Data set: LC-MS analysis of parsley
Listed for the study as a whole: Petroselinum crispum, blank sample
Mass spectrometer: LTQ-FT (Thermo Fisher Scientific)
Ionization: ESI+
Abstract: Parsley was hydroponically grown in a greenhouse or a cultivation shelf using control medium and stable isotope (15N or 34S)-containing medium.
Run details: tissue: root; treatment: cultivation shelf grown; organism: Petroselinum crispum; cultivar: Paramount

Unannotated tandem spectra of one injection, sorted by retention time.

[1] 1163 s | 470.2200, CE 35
{"peakList": {"174.116": 11, "229.054": 3, "245.044": 5, "256.140": 7, "257.251": 3, "258.762": 5, "264.196": 100, "292.020": 4, "295.082": 20, "309.949": 11, "339.246": 4, "340.056": 3, "342.973": 2, "360.803": 5, "368.030": 7, "408.675": 3, "426.013": 19, "427.128": 4, "443.985": 3, "453.716": 3, "462.734": 7}}

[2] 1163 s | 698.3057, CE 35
{"peakList": {"337.048": 5, "520.111": 9, "530.158": 100, "567.045": 21, "568.804": 5, "610.110": 4, "683.973": 4}}

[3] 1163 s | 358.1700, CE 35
{"peakList": {"114.923": 7, "116.047": 3, "126.840": 2, "132.934": 5, "150.085": 5, "164.092": 2, "208.857": 8, "209.893": 8, "227.155": 3, "258.799": 20, "259.913": 24, "277.903": 2, "294.154": 14, "294.947": 78, "295.953": 100, "313.173": 9, "340.191": 11, "340.862": 44, "341.853": 49}}

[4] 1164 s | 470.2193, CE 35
{"peakList": {"163.061": 21, "243.296": 24, "259.812": 17, "261.977": 100, "276.819": 10, "294.878": 55, "301.376": 42, "308.333": 26, "338.102": 65, "360.761": 9, "361.885": 16, "362.898": 31, "380.272": 16, "388.703": 39, "390.325": 7, "423.763": 42, "424.390": 53, "441.911": 28, "451.684": 30}}

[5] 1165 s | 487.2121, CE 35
{"peakList": {"147.077": 100, "245.037": 2, "306.038": 3, "314.207": 3, "325.075": 5, "336.825": 12, "352.986": 3, "365.268": 6, "397.140": 18, "421.431": 5, "442.981": 5, "450.907": 3, "469.155": 6}}

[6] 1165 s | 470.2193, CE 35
{"peakList": {"173.998": 5, "182.205": 4, "222.852": 6, "241.087": 16, "250.074": 3, "258.746": 12, "264.248": 100, "277.127": 3, "278.998": 5, "295.178": 13, "339.897": 10, "342.986": 3, "347.085": 4, "360.351": 6, "368.137": 15, "395.051": 9, "426.044": 10}}

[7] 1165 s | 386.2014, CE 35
{"peakList": {"115.877": 13, "119.994": 25, "126.910": 13, "178.044": 36, "178.865": 7, "181.816": 8, "188.877": 30, "208.856": 7, "240.267": 14, "256.954": 10, "280.290": 25, "294.980": 46, "306.278": 12, "319.865": 25, "325.178": 27, "341.971": 16, "358.354": 16, "360.772": 19, "366.147": 62, "368.128": 100, "369.020": 21, "383.361": 13}}

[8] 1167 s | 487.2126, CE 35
{"peakList": {"147.046": 100, "277.126": 2, "279.095": 9, "312.907": 3, "355.172": 3, "379.005": 5, "395.137": 4, "396.989": 26, "411.412": 6, "441.054": 10, "464.160": 8, "469.363": 5}}

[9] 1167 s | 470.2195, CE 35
{"peakList": {"246.216": 4, "252.037": 5, "258.143": 4, "258.884": 5, "261.976": 100, "293.248": 5, "294.249": 13, "294.943": 4, "336.939": 6, "337.954": 34, "341.206": 8, "368.251": 6, "372.017": 3, "374.318": 5, "378.222": 4, "380.353": 18, "391.196": 7, "395.133": 3, "408.260": 4, "424.212": 41, "426.122": 10, "452.374": 20}}

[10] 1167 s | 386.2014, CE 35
{"peakList": {"115.069": 24, "176.985": 25, "177.853": 14, "195.081": 5, "208.980": 21, "251.248": 4, "253.949": 12, "255.054": 4, "259.220": 21, "295.175": 100, "296.137": 49, "322.102": 7, "325.184": 6, "340.232": 78, "344.395": 12, "350.194": 12, "357.970": 11, "359.290": 17, "366.213": 74, "369.364": 14}}

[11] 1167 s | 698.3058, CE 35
{"peakList": {"360.038": 60, "365.244": 13, "530.185": 100, "534.150": 34, "579.619": 49, "681.939": 27, "682.667": 24}}

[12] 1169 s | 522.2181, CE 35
{"peakList": {"165.003": 16, "182.105": 100, "314.068": 3, "324.816": 2, "342.753": 2, "352.228": 3}}

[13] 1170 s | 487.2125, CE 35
{"peakList": {"147.023": 100, "216.996": 6, "324.328": 3, "326.159": 6, "358.425": 9, "359.201": 5, "364.945": 3, "395.186": 2, "397.247": 32, "406.080": 14, "457.201": 5}}

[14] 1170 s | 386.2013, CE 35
{"peakList": {"115.083": 28, "138.854": 9, "162.911": 9, "209.171": 36, "235.926": 11, "238.060": 9, "254.137": 11, "258.716": 70, "263.806": 27, "292.242": 12, "294.938": 100, "315.098": 48, "324.659": 51, "326.330": 13, "328.972": 37, "333.166": 8, "341.899": 17, "351.252": 24, "366.170": 36, "366.978": 21, "368.058": 62, "369.132": 17}}

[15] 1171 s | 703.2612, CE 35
{"peakList": {"360.971": 9, "361.783": 20, "363.479": 100, "461.213": 25}}

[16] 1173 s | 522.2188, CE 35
{"peakList": {"165.063": 15, "181.998": 100, "314.124": 4, "325.054": 3, "342.112": 3, "342.955": 5}}

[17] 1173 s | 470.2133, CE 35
{"peakList": {"170.966": 43, "216.087": 11, "248.851": 15, "252.249": 26, "256.159": 25, "261.894": 81, "293.095": 33, "295.164": 47, "337.714": 100, "340.838": 45, "365.969": 20, "371.999": 10, "379.156": 38, "382.332": 31, "395.409": 22, "407.158": 17, "414.104": 35, "423.903": 17, "442.754": 45, "447.483": 28}}

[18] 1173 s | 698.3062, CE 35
{"peakList": {"220.840": 36, "595.109": 100, "601.386": 17}}

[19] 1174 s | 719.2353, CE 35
{"peakList": {"358.540": 64, "540.032": 100, "676.455": 44}}

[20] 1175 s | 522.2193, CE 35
{"peakList": {"165.010": 16, "182.028": 100, "314.092": 3, "325.017": 7, "342.898": 7, "352.170": 2}}

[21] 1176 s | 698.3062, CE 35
{"peakList": {"369.305": 20, "406.051": 39, "414.176": 100, "448.244": 25, "509.544": 49, "569.221": 44, "578.957": 28, "595.036": 57, "604.990": 63, "609.415": 45, "658.209": 46, "678.847": 72}}

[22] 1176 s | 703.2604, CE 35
{"peakList": {"362.425": 100, "363.222": 59, "493.280": 13, "640.245": 12, "684.794": 20, "685.407": 9}}

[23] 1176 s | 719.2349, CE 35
{"peakList": {"315.167": 55, "397.329": 56, "539.869": 100, "558.493": 81}}

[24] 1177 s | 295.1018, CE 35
{"peakList": {"96.918": 32, "115.013": 94, "126.870": 12, "132.974": 32, "145.011": 59, "162.985": 5, "169.038": 9, "175.009": 19, "192.907": 4, "204.994": 16, "205.788": 4, "214.182": 8, "216.962": 13, "219.121": 4, "228.108": 8, "229.021": 8, "241.058": 60, "249.034": 31, "258.980": 98, "271.010": 8, "271.786": 6, "276.983": 100}}

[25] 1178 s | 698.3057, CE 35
{"peakList": {"333.213": 35, "394.291": 100, "509.918": 62}}

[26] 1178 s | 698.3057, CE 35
{"peakList": {"240.027": 41, "325.136": 61, "387.034": 29, "433.267": 92, "537.093": 39, "553.351": 19, "567.027": 78, "575.854": 33, "595.213": 39, "600.601": 77, "607.551": 100, "609.016": 64, "633.015": 72}}

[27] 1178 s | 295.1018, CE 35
{"peakList": {"97.031": 49, "114.964": 96, "126.966": 6, "132.971": 37, "139.061": 4, "145.021": 58, "162.948": 4, "169.119": 11, "175.084": 13, "205.167": 26, "211.142": 5, "214.153": 11, "217.048": 5, "222.946": 14, "228.161": 32, "228.952": 9, "239.202": 4, "240.976": 58, "249.074": 30, "258.982": 100, "276.003": 14, "277.062": 98}}

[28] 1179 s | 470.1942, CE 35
{"peakList": {"175.894": 26, "241.191": 36, "290.159": 19, "290.819": 39, "294.861": 88, "309.345": 34, "318.124": 14, "336.155": 35, "337.387": 28, "337.993": 39, "341.023": 64, "350.346": 19, "365.062": 37, "380.183": 33, "391.087": 28, "409.245": 23, "423.771": 32, "425.071": 18, "429.133": 67, "431.835": 20, "452.069": 100, "454.363": 26}}

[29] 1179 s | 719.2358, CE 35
{"peakList": {"379.348": 54, "438.232": 47, "548.918": 23, "586.236": 35, "653.193": 69, "656.488": 87, "659.977": 37, "702.452": 100}}

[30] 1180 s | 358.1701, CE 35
{"peakList": {"114.931": 6, "149.999": 2, "162.827": 2, "178.851": 3, "208.849": 13, "226.041": 2, "240.849": 2, "257.983": 5, "258.776": 31, "294.118": 15, "294.904": 100, "340.081": 10, "340.837": 35}}

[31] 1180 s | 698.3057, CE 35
{"peakList": {"221.227": 49, "295.274": 72, "390.190": 22, "409.019": 92, "510.508": 57, "535.727": 100, "595.509": 33, "600.098": 29, "654.279": 47}}

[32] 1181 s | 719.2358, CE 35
{"peakList": {"557.083": 97, "586.863": 29, "700.754": 100}}

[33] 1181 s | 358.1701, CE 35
{"peakList": {"126.957": 3, "163.103": 3, "179.989": 7, "198.057": 3, "256.078": 3, "258.774": 9, "259.789": 3, "260.780": 3, "271.138": 10, "272.014": 3, "276.835": 7, "289.086": 11, "294.209": 19, "295.011": 4, "295.909": 15, "296.919": 17, "306.750": 8, "316.014": 4, "324.746": 100, "341.288": 6, "342.121": 14, "342.854": 58}}

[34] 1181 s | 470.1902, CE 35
{"peakList": {"182.230": 6, "200.122": 5, "226.192": 5, "233.846": 8, "262.008": 54, "275.868": 7, "283.187": 15, "287.342": 23, "290.249": 13, "295.222": 54, "311.052": 15, "337.714": 37, "340.843": 41, "360.245": 14, "380.215": 34, "395.190": 11, "404.220": 27, "424.122": 100, "433.931": 17, "441.667": 7, "452.322": 18, "453.427": 12}}

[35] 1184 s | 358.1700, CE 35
{"peakList": {"114.978": 7, "150.144": 3, "162.910": 3, "178.936": 3, "208.970": 10, "226.073": 3, "240.996": 3, "257.745": 4, "258.869": 37, "294.984": 100, "340.173": 18, "340.838": 38}}

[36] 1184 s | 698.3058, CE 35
{"peakList": {"273.236": 13, "524.027": 21, "608.127": 100, "680.783": 71}}

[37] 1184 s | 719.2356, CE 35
{"peakList": {"241.089": 63, "363.305": 100, "395.134": 45, "541.204": 85, "673.264": 92}}

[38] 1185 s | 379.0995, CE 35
{"peakList": {"181.180": 10, "200.932": 4, "234.128": 9, "247.014": 100, "249.184": 8, "275.237": 5, "281.233": 4, "289.216": 8, "291.209": 7, "305.287": 49, "313.031": 4, "316.222": 4, "319.163": 12, "321.104": 13, "334.284": 13, "342.967": 5, "349.258": 6, "360.278": 12, "361.202": 30, "362.179": 6, "363.182": 11, "369.134": 11}}

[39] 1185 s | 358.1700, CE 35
{"peakList": {"127.093": 5, "144.975": 5, "163.009": 6, "180.054": 5, "198.113": 6, "256.199": 3, "258.947": 3, "259.769": 6, "261.108": 4, "271.289": 6, "288.906": 20, "294.174": 28, "295.344": 8, "296.019": 10, "297.036": 13, "306.946": 12, "315.316": 3, "324.102": 19, "324.891": 100, "337.237": 4, "342.270": 24, "342.952": 66}}

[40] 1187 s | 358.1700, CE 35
{"peakList": {"114.952": 8, "150.012": 2, "178.971": 2, "208.800": 14, "226.062": 3, "241.023": 2, "258.243": 12, "258.980": 31, "294.227": 15, "294.920": 100, "339.724": 7, "340.786": 47}}

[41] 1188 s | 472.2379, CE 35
{"peakList": {"163.059": 2, "173.977": 6, "205.165": 3, "257.845": 6, "259.117": 10, "264.078": 100, "289.966": 2, "295.090": 25, "323.229": 2, "339.890": 17, "340.768": 4, "368.084": 20, "369.241": 4, "395.075": 4, "400.475": 3, "425.334": 5, "426.333": 3, "454.240": 4}}

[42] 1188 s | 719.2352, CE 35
{"peakList": {"377.184": 23, "527.246": 100, "614.032": 96}}

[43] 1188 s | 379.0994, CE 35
{"peakList": {"129.138": 9, "145.080": 6, "170.906": 6, "200.965": 5, "214.909": 4, "219.026": 5, "230.804": 5, "234.054": 7, "239.144": 4, "246.997": 100, "265.147": 6, "289.022": 10, "299.229": 7, "305.228": 58, "306.970": 8, "310.354": 5, "320.936": 9, "331.211": 6, "333.160": 20, "342.289": 9, "360.168": 6, "361.152": 81}}

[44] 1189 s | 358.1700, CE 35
{"peakList": {"126.989": 5, "162.989": 3, "198.032": 5, "250.110": 3, "256.234": 3, "258.944": 6, "260.812": 6, "271.229": 17, "277.013": 3, "288.859": 22, "294.223": 24, "295.258": 5, "296.035": 8, "297.006": 9, "307.003": 10, "314.104": 4, "316.349": 6, "324.195": 21, "324.977": 100, "337.196": 4, "342.285": 16, "342.995": 77}}

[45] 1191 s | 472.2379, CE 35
{"peakList": {"162.927": 2, "174.200": 4, "175.226": 2, "258.739": 16, "264.155": 100, "276.145": 3, "276.758": 3, "295.186": 27, "309.075": 4, "325.126": 3, "339.033": 2, "339.909": 15, "340.955": 4, "342.340": 3, "360.415": 5, "367.280": 3, "368.185": 9, "382.198": 2, "425.109": 7, "426.248": 9, "434.760": 2}}

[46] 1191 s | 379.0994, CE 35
{"peakList": {"129.057": 17, "129.838": 9, "181.924": 9, "214.886": 7, "230.970": 13, "233.244": 20, "234.019": 10, "246.036": 10, "247.176": 79, "259.112": 16, "275.104": 9, "305.265": 94, "317.284": 11, "319.297": 11, "322.197": 10, "333.203": 20, "334.184": 22, "335.237": 19, "343.062": 24, "361.123": 100, "362.161": 12, "369.194": 8}}

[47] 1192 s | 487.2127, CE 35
{"peakList": {"147.132": 100, "277.225": 6, "288.930": 2, "307.245": 3, "336.795": 9, "365.119": 7, "383.301": 7, "396.970": 11, "398.169": 8, "400.145": 5, "401.000": 3, "405.104": 3, "412.228": 2, "441.153": 7, "467.899": 2}}

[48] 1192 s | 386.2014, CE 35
{"peakList": {"114.883": 31, "133.087": 23, "240.797": 12, "247.010": 33, "254.207": 16, "257.004": 10, "294.267": 50, "294.984": 60, "295.876": 12, "297.235": 34, "298.100": 31, "324.738": 42, "326.034": 25, "340.214": 100, "350.070": 38, "351.865": 17, "356.103": 39, "366.012": 40, "368.347": 13, "369.060": 26}}

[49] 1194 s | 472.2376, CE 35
{"peakList": {"144.951": 2, "174.070": 14, "241.225": 7, "259.082": 5, "264.062": 100, "277.088": 5, "295.097": 20, "302.172": 6, "320.306": 3, "322.978": 3, "340.768": 3, "342.394": 2, "346.869": 3, "360.345": 4, "367.290": 3, "368.105": 18, "378.941": 2, "382.168": 4, "425.152": 3, "426.085": 11, "430.207": 3, "454.322": 3}}

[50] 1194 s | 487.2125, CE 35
{"peakList": {"147.010": 100, "244.141": 5, "276.869": 6, "316.830": 11, "342.026": 6, "354.922": 3, "383.223": 3, "395.124": 5, "397.082": 28, "412.821": 2, "469.047": 7, "477.520": 14}}

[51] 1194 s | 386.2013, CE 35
{"peakList": {"115.043": 37, "119.964": 4, "178.037": 8, "224.025": 7, "242.892": 6, "253.816": 2, "259.067": 26, "277.162": 14, "294.934": 100, "304.797": 11, "314.344": 5, "322.376": 8, "323.975": 15, "325.120": 6, "340.071": 16, "340.686": 9, "352.270": 5, "358.763": 9, "368.008": 11, "369.148": 13, "371.023": 11}}

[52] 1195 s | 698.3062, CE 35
{"peakList": {"427.144": 6, "491.922": 15, "530.307": 100, "578.390": 3, "592.506": 3, "596.090": 6, "632.686": 10, "654.799": 20, "672.648": 7, "681.780": 6}}

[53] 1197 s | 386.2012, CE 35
{"peakList": {"115.084": 10, "132.084": 15, "133.007": 22, "162.909": 11, "176.980": 17, "216.087": 17, "241.916": 12, "271.307": 10, "273.007": 14, "274.035": 30, "277.096": 11, "277.809": 14, "292.215": 35, "295.153": 100, "307.348": 25, "324.327": 23, "324.981": 13, "340.173": 54, "341.012": 21, "342.320": 15, "368.123": 100, "369.164": 18}}

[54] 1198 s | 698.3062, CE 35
{"peakList": {"360.378": 39, "362.036": 26, "397.321": 40, "578.313": 47, "595.241": 24, "618.960": 100, "654.415": 29, "659.319": 41}}

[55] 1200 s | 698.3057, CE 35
{"peakList": {"255.129": 10, "529.783": 32, "578.109": 100, "596.156": 95, "654.201": 93}}

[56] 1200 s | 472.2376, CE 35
{"peakList": {"174.165": 6, "263.267": 5, "264.131": 66, "265.176": 100, "289.028": 17, "294.014": 7, "295.136": 25, "295.740": 13, "311.163": 3, "339.659": 4, "340.809": 6, "347.290": 4, "353.989": 23, "360.755": 30, "364.398": 14, "369.354": 10, "383.032": 42, "395.075": 7, "401.962": 23, "409.142": 13, "427.056": 52, "428.202": 15}}

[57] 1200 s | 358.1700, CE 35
{"peakList": {"114.999": 7, "150.004": 2, "178.913": 3, "179.924": 2, "208.851": 9, "209.933": 10, "227.117": 3, "241.043": 3, "241.872": 2, "258.930": 21, "259.818": 27, "287.150": 4, "294.010": 9, "294.826": 62, "296.019": 100, "312.868": 5, "340.148": 19, "340.996": 34, "341.861": 40}}

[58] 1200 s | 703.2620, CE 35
{"peakList": {"363.123": 63, "390.229": 52, "532.635": 53, "601.936": 32, "657.297": 100, "659.077": 15, "684.594": 40}}

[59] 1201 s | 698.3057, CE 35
{"peakList": {"357.064": 18, "377.050": 16, "389.102": 34, "505.121": 31, "536.903": 22, "595.512": 19, "609.511": 48, "666.299": 100, "679.192": 31}}

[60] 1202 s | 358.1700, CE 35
{"peakList": {"114.928": 5, "115.934": 4, "133.978": 2, "164.078": 2, "178.978": 4, "208.788": 6, "209.786": 14, "223.842": 2, "226.015": 3, "258.255": 3, "258.959": 25, "259.802": 34, "276.764": 3, "294.936": 89, "295.983": 100, "313.095": 8, "339.670": 4, "340.734": 55, "341.841": 75}}
